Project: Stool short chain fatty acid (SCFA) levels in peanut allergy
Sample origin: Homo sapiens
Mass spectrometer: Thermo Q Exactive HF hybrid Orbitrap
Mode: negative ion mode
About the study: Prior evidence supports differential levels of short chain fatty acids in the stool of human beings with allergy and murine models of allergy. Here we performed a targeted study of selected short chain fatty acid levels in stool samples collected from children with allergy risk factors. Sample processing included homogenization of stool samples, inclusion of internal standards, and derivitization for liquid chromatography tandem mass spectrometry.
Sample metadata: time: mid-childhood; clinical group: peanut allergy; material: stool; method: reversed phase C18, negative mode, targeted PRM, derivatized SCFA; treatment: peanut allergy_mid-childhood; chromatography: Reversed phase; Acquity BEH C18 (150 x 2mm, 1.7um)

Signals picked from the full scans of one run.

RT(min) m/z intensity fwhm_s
8.24 230.7663 4.3e4 7
8.24 163.8967 4.1e4 61
8.25 171.8310 5.0e4 2
8.28 215.8684 8.5e4 60
8.28 217.8655 5.6e4 61
8.30 325.0947 1.4e5 3
8.37 171.8312 6.0e4 21
8.38 209.8336 5.2e4 59
8.39 207.8366 1.6e5 60
8.39 316.1981 3.5e4 3
8.43 417.1173 3.6e4 3
8.47 363.0954 6.9e4 3
8.47 300.0994 4.0e5 3
8.47 346.1050 3.6e5 3
8.47 336.0763 8.6e4 3
8.53 169.8332 1.6e5 23
8.55 167.8361 1.7e5 24
8.55 257.8195 4.2e4 59
8.58 255.8224 4.0e4 59
8.61 222.0520 3.8e4 3
8.63 230.7664 5.1e4 6
8.64 232.7640 6.2e4 6
8.64 451.1060 3.9e4 3
8.64 485.9950 3.5e4 4
8.65 387.1065 8.4e6 3
8.65 423.0834 5.2e5 3
8.65 455.0941 2.6e5 3
8.65 485.0053 1.1e5 3
8.65 388.1042 1.1e5 4
8.65 373.0908 9.3e4 3
8.65 483.9973 4.9e4 5
8.66 450.1023 2.2e5 4
8.66 219.9231 5.4e4 5
8.66 230.9862 3.9e4 23
8.67 234.7616 4.1e4 6
8.69 417.1172 8.3e4 3
8.71 347.2444 4.6e4 3
8.81 267.8734 5.1e4 3
8.81 361.7767 4.1e4 4
8.82 263.8780 3.3e5 4
8.82 165.9784 1.7e5 3
8.82 363.7745 5.5e4 4
8.89 294.9824 6.1e4 49
8.89 231.0062 8.4e4 27
8.90 228.9906 1.4e5 29
8.90 262.9926 3.7e4 19
8.93 401.1223 5.3e4 3
8.94 171.8313 5.5e4 19
8.97 215.1288 2.3e5 4
8.97 293.0071 1.8e5 30
8.97 274.9966 4.7e4 42
8.98 266.1151 1.4e5 3
9.03 171.8312 5.1e4 3
9.04 169.8332 1.4e5 32
9.09 171.8312 5.2e4 4
9.12 245.1608 7.2e5 3
9.12 171.8311 4.7e4 2
9.12 281.1377 4.0e4 3
9.12 171.9801 2.2e5 3
9.13 244.1545 8.6e4 3
9.13 247.0012 1.9e5 33
9.15 171.8312 4.6e4 2
9.17 171.8312 4.9e4 2
9.18 183.0043 1.9e5 3
9.19 236.1042 4.2e5 3
9.19 171.8315 3.8e4 1
9.20 232.7641 4.2e4 3
9.22 307.0511 4.0e4 2
9.22 248.1674 8.4e4 2
9.22 314.1520 5.6e4 4
9.23 342.0516 4.1e5 5
9.23 343.1379 8.1e4 3
9.23 380.0549 6.0e4 5
9.23 284.1318 5.5e4 3
9.24 346.0469 8.5e4 5
9.24 255.0264 7.6e4 60
9.24 312.1422 6.2e4 3
9.24 349.0817 5.4e4 4
9.24 469.1886 4.8e4 4
9.24 336.9935 4.4e4 34
9.24 487.1794 3.6e4 5
9.24 423.1667 3.6e4 4
9.24 378.9192 3.4e4 5
9.24 190.9933 3.4e4 6
9.25 245.1605 1.3e8 4
9.25 281.1375 1.1e7 4
9.25 291.1665 2.6e6 4
9.25 308.1567 1.9e6 5
9.25 280.1313 1.4e6 4
9.25 246.1583 1.3e6 4
9.25 491.3292 1.2e6 3
9.25 282.1284 4.4e5 4
9.25 313.1485 3.9e5 4
9.25 490.3229 3.2e5 3
9.25 363.0971 3.1e5 4
9.25 390.0837 2.5e5 4
9.25 458.0714 2.0e5 4
9.25 359.1542 2.0e5 5
9.25 341.0046 1.7e5 23
9.25 282.1349 1.2e5 3
